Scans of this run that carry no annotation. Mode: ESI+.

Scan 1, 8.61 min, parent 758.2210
167.0519 70
168.0576 60
184.0724 999
185.0757 60
207.2105 66
239.0954 165
296.2297 64
299.0608 256
339.2760 61
356.0736 87
359.0177 151
416.0529 68
429.0940 62
617.5509 65

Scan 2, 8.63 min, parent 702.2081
167.0589 179
223.0642 514
225.0423 483
285.0099 535
299.0636 745
303.0143 202
355.0687 999
356.0720 356
357.0719 287
359.0290 939
360.0296 347
371.1008 305
373.0838 170
429.0885 203

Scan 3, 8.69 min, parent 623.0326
289.9443 82
331.9546 118
351.9596 128
393.9706 184
413.9763 152
415.9731 166
455.9888 204
457.9848 74
475.9942 215
477.9904 336
540.0070 999
541.0068 128
558.0162 280
623.0323 773

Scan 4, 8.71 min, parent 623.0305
289.9414 76
331.9555 131
351.9596 98
393.9708 171
413.9758 165
415.9720 144
455.9884 200
457.9837 64
475.9918 189
477.9901 337
540.0068 999
541.0063 113
558.0181 225
623.0332 806

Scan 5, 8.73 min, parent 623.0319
289.9420 84
331.9559 159
351.9565 89
393.9699 198
413.9767 177
415.9713 131
455.9886 188
457.9815 73
475.9948 240
477.9876 355
540.0047 999
541.0091 133
558.0172 289
623.0312 776

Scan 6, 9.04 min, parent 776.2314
167.0560 154
223.0639 634
225.0416 153
281.0501 166
285.0078 413
299.0618 666
300.0740 158
355.0693 999
356.0664 350
359.0264 475
360.0290 227
371.1017 265
373.0801 240
429.0878 236

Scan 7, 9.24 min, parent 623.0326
289.9398 119
329.9561 80
331.9500 191
351.9614 127
393.9673 382
413.9741 197
415.9698 127
455.9836 193
475.9926 281
477.9867 468
540.0046 999
541.0092 102
558.0131 419
623.0327 948

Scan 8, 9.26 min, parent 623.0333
287.9439 76
289.9428 114
329.9567 83
331.9533 163
351.9559 74
393.9701 229
413.9761 166
415.9713 137
455.9831 183
475.9928 303
477.9849 391
540.0053 999
558.0144 432
623.0263 672

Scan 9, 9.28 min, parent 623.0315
125.9959 102
331.9557 182
393.9701 341
411.9766 88
413.9805 139
415.9725 206
455.9868 298
457.9812 127
475.9938 247
477.9880 491
540.0054 999
541.0124 131
558.0200 342
623.0341 921

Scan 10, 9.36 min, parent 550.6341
100.1190 59
141.0967 88
189.0150 106
191.0295 60
244.1403 72
313.2995 56
323.2811 55
335.1934 86
418.7877 55
530.3879 56
548.3420 63
550.6276 999

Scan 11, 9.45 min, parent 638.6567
95.0873 85
165.1273 77
195.1705 47
196.1311 47
197.1506 44
209.1216 63
230.1918 45
257.2429 74
309.3277 602
310.3082 999
311.3141 104
327.3363 418
328.3414 61
338.3327 50

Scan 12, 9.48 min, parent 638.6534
97.1036 44
185.9851 53
220.1471 43
257.2435 87
273.0707 45
281.1494 51
309.3263 288
310.3110 999
311.3204 175
327.3326 329
328.3411 135
361.2407 46
593.5961 156
594.6124 94

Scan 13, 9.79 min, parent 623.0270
267.9345 99
331.9483 122
351.9655 166
352.9345 109
373.9658 102
393.9674 227
413.9868 144
455.9862 175
475.9897 141
477.9935 236
540.0004 999
541.0159 186
558.0214 292
623.0229 842

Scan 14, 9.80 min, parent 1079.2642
299.0544 246
300.0613 294
355.0708 822
356.0706 575
357.0686 706
358.0708 311
359.0302 366
361.0279 289
371.1051 306
372.1068 275
429.0969 232
431.0800 374
1077.2567 999
1079.2578 692

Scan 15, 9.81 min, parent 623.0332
269.9379 137
331.9500 114
333.9492 94
393.9731 142
395.9667 99
413.9765 142
415.9749 140
455.9909 179
475.9967 176
477.9889 366
540.0033 999
541.0071 172
558.0221 153
623.0300 562

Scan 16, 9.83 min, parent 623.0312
289.9527 85
331.9514 108
391.9767 101
393.9719 165
394.9407 90
413.9778 186
415.9720 160
455.9922 287
475.9891 175
477.9900 329
540.0073 999
541.0051 85
558.0260 211
623.0321 557

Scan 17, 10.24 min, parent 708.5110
191.1431 60
439.2003 262
440.2066 58
441.2691 58
495.2672 999
496.2690 233
497.2700 110
551.3264 772
552.3246 307
607.3892 697
608.3978 261
609.3921 74
663.4528 490
664.4592 209

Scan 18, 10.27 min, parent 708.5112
383.1411 46
439.2022 236
440.2011 47
495.2643 999
496.2696 306
497.2727 55
551.3279 906
552.3300 344
553.3375 75
607.3892 659
608.3943 236
609.4007 68
663.4561 324
664.4578 148

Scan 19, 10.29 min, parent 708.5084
383.1378 40
439.2001 196
440.2014 63
495.2627 999
496.2658 314
497.2720 62
551.3240 802
552.3290 297
553.3347 59
607.3875 634
608.3890 226
609.3999 40
663.4504 320
664.4513 141

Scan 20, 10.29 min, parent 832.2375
167.0544 318
221.0844 113
225.0417 201
239.0945 681
240.0941 130
285.0072 140
299.0620 763
300.0614 202
355.0699 999
356.0708 323
357.0697 194
359.0291 322
415.0355 204
429.0890 131

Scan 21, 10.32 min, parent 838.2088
167.0530 397
225.0430 282
239.0934 786
240.0940 352
241.0917 415
299.0620 646
300.0591 504
301.0594 627
355.0683 823
356.0691 608
357.0656 999
358.0655 441
360.0318 258
838.1975 454

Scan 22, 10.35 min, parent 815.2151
167.0543 582
225.0451 264
226.0455 164
239.0962 900
240.0947 316
285.0066 460
299.0621 835
300.0621 208
344.9758 192
355.0705 999
356.0754 332
359.0258 356
373.0787 225
415.0343 268

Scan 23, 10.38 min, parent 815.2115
167.0547 290
225.0443 312
226.0481 147
239.0933 787
240.0995 135
285.0102 280
299.0627 662
300.0615 237
355.0717 999
356.0704 271
357.0671 180
359.0285 356
360.0324 149
415.0354 140

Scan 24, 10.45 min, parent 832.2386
167.0554 246
225.0434 204
239.0953 576
240.0960 112
281.0511 106
285.0102 140
299.0621 707
300.0626 170
355.0704 999
356.0719 332
357.0690 182
359.0287 291
415.0378 197
429.0891 145

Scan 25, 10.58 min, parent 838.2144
167.0563 196
239.0932 581
240.0964 370
241.0928 303
299.0609 501
300.0630 223
301.0607 687
355.0685 658
356.0719 502
357.0677 999
358.0710 378
360.0290 174
417.0368 255
431.0929 199

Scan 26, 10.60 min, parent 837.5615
158.9667 246
167.0560 296
225.0432 332
239.0961 995
241.0907 389
299.0614 997
300.0626 481
301.0610 471
355.0701 999
356.0714 634
357.0672 602
358.0662 266
359.0270 274
417.0287 284

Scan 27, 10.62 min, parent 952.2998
181.0804 35
237.0786 999
238.0798 248
239.0758 143
240.0811 20
285.0033 25
299.0613 23
302.0505 22
311.0975 62
312.1008 41
313.0912 41
533.2077 23

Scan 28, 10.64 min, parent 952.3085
167.0496 36
237.0776 999
238.0782 216
239.0763 117
299.0690 20
311.1008 77
312.1046 32
355.0867 20
385.1113 43

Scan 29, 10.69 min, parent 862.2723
162.0158 24
167.0561 27
223.0688 39
225.0462 29
237.0793 999
238.0802 238
239.0766 213
311.0938 72
355.0599 28

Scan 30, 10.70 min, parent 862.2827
167.0560 27
225.0447 31
237.0784 999
238.0779 223
239.0769 154
240.0862 50
295.1171 23
311.0995 77
312.0987 50
369.1231 25

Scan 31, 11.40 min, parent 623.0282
149.0547 345
167.0571 213
287.9495 213
371.9655 204
413.9710 258
415.9721 370
455.9736 256
475.9774 321
477.9830 326
540.0039 999
541.0125 244
558.0121 537
619.4285 183
623.0278 823

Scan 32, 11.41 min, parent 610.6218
281.2919 291
282.2767 861
283.2846 280
299.3081 334
300.3053 68
309.3226 282
310.3074 999
311.3178 409
312.3186 61
327.3371 306
328.3433 74
523.3118 53
547.5551 51
565.5688 115

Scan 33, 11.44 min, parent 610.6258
210.1620 21
281.2953 239
282.2801 823
283.2813 171
299.3055 330
300.3100 67
309.3251 152
310.3110 999
311.3138 178
327.3389 263
328.3441 56
565.5750 94
566.5715 49

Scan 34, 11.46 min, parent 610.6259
281.2940 194
282.2780 999
283.2813 210
284.2914 33
299.3048 395
300.3071 73
309.3264 244
310.3089 966
311.3126 235
312.3174 36
327.3357 324
328.3396 85
565.5607 138
566.5640 26

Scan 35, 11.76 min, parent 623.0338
167.0548 295
183.9590 214
225.0420 241
226.0391 225
298.0521 206
351.9467 265
393.9720 297
455.9912 319
475.9957 329
477.9865 271
540.0121 999
558.0191 252
621.3881 262
623.0306 887

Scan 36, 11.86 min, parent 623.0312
163.0743 303
167.0627 248
168.0109 355
207.9788 255
213.1185 244
310.9946 477
329.9721 277
455.9858 511
475.9876 470
477.9973 492
540.0093 999
540.9927 270
558.0278 322
623.0319 991

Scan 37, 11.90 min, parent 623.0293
123.9936 379
167.0591 435
189.1711 349
191.9566 353
221.0850 422
239.0896 581
391.9822 400
415.9718 487
455.9886 538
478.0009 818
539.9942 935
558.0143 379
621.3976 340
623.0343 999

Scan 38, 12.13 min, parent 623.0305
274.9311 143
291.9354 101
329.9520 117
351.9527 111
393.9682 206
413.9750 134
416.9574 94
455.9809 194
475.9896 235
477.9902 396
478.9790 91
540.0081 999
558.0186 160
623.0312 646

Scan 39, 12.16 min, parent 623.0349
289.9437 134
331.9578 113
351.9656 82
393.9712 226
411.9850 85
413.9769 149
415.9708 131
455.9875 246
475.9859 179
477.9903 387
540.0035 854
541.0016 110
558.0188 289
623.0292 999

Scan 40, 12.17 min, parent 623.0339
267.9380 81
289.9409 85
331.9519 103
351.9627 98
393.9716 198
413.9749 125
415.9760 170
455.9872 249
475.9910 280
477.9901 494
540.0057 999
541.0112 77
558.0172 333
623.0330 799

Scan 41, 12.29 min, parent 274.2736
98.0934 78
102.0922 72
107.0836 50
124.0872 55
148.0905 127
162.0943 56
173.0949 62
213.0722 58
219.8739 54
230.1306 66
231.1349 53
232.1274 65
256.2660 55
274.2766 999

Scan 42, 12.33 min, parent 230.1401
107.0594 240
109.0676 39
124.0873 472
132.0688 46
135.8659 29
148.0871 371
149.0847 302
150.0883 66
172.0873 74
173.0833 39
174.1137 34
189.1125 163
190.1186 26
230.1383 999

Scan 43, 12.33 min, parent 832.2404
167.0554 412
225.0442 276
239.0961 797
240.0997 178
281.0498 145
285.0067 166
299.0634 699
300.0644 192
355.0688 999
356.0725 361
357.0719 161
359.0272 342
373.0775 143
415.0336 287

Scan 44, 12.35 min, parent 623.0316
289.9455 67
331.9555 155
353.9569 88
393.9686 265
413.9762 177
415.9706 116
455.9860 235
457.9866 60
475.9957 223
477.9896 353
540.0045 999
541.0084 107
558.0190 324
623.0320 928

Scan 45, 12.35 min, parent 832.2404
167.0553 179
225.0404 257
239.0957 603
240.0944 142
281.0518 139
285.0107 168
299.0615 814
300.0612 210
355.0708 999
356.0690 350
357.0676 173
359.0261 315
415.0364 265
429.0921 153

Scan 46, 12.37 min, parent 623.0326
289.9427 91
331.9545 121
351.9607 123
393.9732 261
395.9724 69
413.9759 142
415.9742 174
455.9885 240
475.9948 208
477.9908 427
540.0067 999
541.0120 135
558.0166 317
623.0323 867

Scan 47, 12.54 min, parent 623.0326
289.9439 62
331.9539 122
351.9604 72
353.9564 57
393.9702 195
413.9778 121
415.9736 105
455.9877 206
475.9940 231
477.9890 350
540.0063 999
541.0087 109
558.0170 296
623.0327 937

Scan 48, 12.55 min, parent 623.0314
289.9422 67
331.9530 117
351.9614 68
393.9687 241
413.9750 145
415.9706 141
455.9880 189
457.9834 74
475.9932 259
477.9877 398
540.0054 999
541.0075 113
558.0154 334
623.0307 843

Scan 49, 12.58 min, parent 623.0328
289.9443 74
331.9536 141
351.9599 87
393.9709 206
413.9760 157
415.9738 161
455.9868 245
457.9827 80
475.9944 223
477.9892 387
540.0057 999
541.0112 138
558.0168 329
623.0314 936

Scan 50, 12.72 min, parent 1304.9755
284.9317 104
622.0380 196
683.9573 128
685.9681 121
701.9583 999
703.9684 418
704.9855 76
713.9696 128
724.9839 110
936.6837 85
1047.2577 113
1142.9169 83
1158.4999 80
1304.9740 171

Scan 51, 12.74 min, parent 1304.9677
359.0912 54
622.0222 260
623.0314 65
681.9433 56
683.9557 163
701.9584 999
702.9636 142
703.9644 457
704.9667 79
711.9713 56
724.9703 116
1100.6736 59
1137.5568 62
1304.9552 192

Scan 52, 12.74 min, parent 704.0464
129.0935 74
177.0245 71
211.1454 70
214.9181 84
266.9125 73
284.9353 74
363.7884 76
367.0524 80
371.1026 78
432.7136 73
622.0323 81
644.0108 999
645.0285 130
656.6680 85

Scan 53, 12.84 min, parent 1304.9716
416.0489 61
622.0347 234
633.2930 63
683.9534 170
685.9472 127
701.9598 999
702.9568 104
703.9561 372
711.9759 71
725.0054 64
726.9824 74
968.7173 76
996.5542 79
1032.0867 61

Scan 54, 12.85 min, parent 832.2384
167.0561 284
225.0405 338
239.0953 887
240.0941 250
285.0126 211
299.0622 925
300.0632 320
344.9803 188
355.0701 999
356.0706 417
357.0695 206
359.0276 340
373.0769 222
429.0887 205

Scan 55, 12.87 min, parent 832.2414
167.0561 478
225.0424 200
239.0940 694
281.0489 143
285.0095 177
299.0594 719
300.0630 177
301.0567 140
355.0681 999
356.0688 292
357.0662 210
359.0330 199
360.0236 179
415.0368 211

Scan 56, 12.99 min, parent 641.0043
265.9082 138
284.8988 136
303.9391 116
316.9013 116
413.2616 132
466.7637 116
474.8163 126
539.0486 124
540.0145 162
545.2926 154
572.7079 120
602.0188 999
607.9035 122
622.0090 266

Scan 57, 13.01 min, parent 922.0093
278.9775 65
301.1390 104
495.2602 73
622.0372 227
624.6176 87
650.9114 54
705.9598 57
767.3740 59
776.8519 64
862.2598 56
922.0134 999

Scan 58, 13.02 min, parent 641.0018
338.8490 109
372.7734 145
432.8650 138
455.9868 115
464.8570 109
468.3160 118
485.8060 109
510.4024 105
528.3834 157
602.0217 999
622.0231 132

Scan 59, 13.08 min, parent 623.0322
287.9475 67
289.9464 65
331.9536 109
351.9623 86
393.9709 258
413.9779 180
415.9744 150
455.9879 235
475.9954 264
477.9908 424
540.0065 999
541.0121 137
558.0170 332
623.0322 905

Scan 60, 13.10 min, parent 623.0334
289.9433 77
331.9523 128
351.9606 88
393.9688 245
413.9777 159
415.9721 155
455.9869 181
457.9831 69
475.9944 230
477.9892 431
540.0062 999
541.0083 116
558.0160 335
623.0320 910

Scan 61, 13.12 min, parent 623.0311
289.9434 75
331.9532 111
351.9627 111
393.9719 236
413.9773 155
415.9731 142
455.9893 213
457.9839 75
475.9945 213
477.9906 437
540.0077 999
541.0092 115
558.0186 323
623.0340 875

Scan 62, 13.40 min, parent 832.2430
167.0545 194
225.0410 342
239.0945 778
240.0953 251
281.0530 155
285.0077 160
299.0624 937
300.0645 191
355.0705 999
356.0684 203
357.0710 309
359.0286 377
360.0311 257
415.0436 242

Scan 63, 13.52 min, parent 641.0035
184.0800 132
331.2409 139
342.9213 132
400.3677 145
481.1480 163
539.0189 141
602.0249 999
603.0430 117

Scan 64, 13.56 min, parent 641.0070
123.1149 304
352.9469 250
517.9921 258
536.8885 250
602.0249 999

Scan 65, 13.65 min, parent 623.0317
289.9425 80
331.9533 138
351.9612 108
393.9701 217
413.9764 156
415.9739 126
455.9856 197
457.9810 81
475.9931 260
477.9882 406
540.0063 999
541.0078 122
558.0168 339
623.0319 923

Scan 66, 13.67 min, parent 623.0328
289.9405 77
331.9529 139
351.9552 111
393.9698 291
413.9738 157
415.9706 185
455.9849 204
457.9810 70
475.9922 235
477.9875 411
540.0053 999
541.0090 135
558.0143 358
623.0312 879

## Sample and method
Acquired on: maXis
Sample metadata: run type: standard; method: C18 reversed phase LC, maXis Q-TOF, ESI positive; material: standard mix: sulfamethazine, sulfamethizole, sulfachloropyridazine, sulfadimethoxine, amitriptyline, coumarin; extract: methanol (100%)
Data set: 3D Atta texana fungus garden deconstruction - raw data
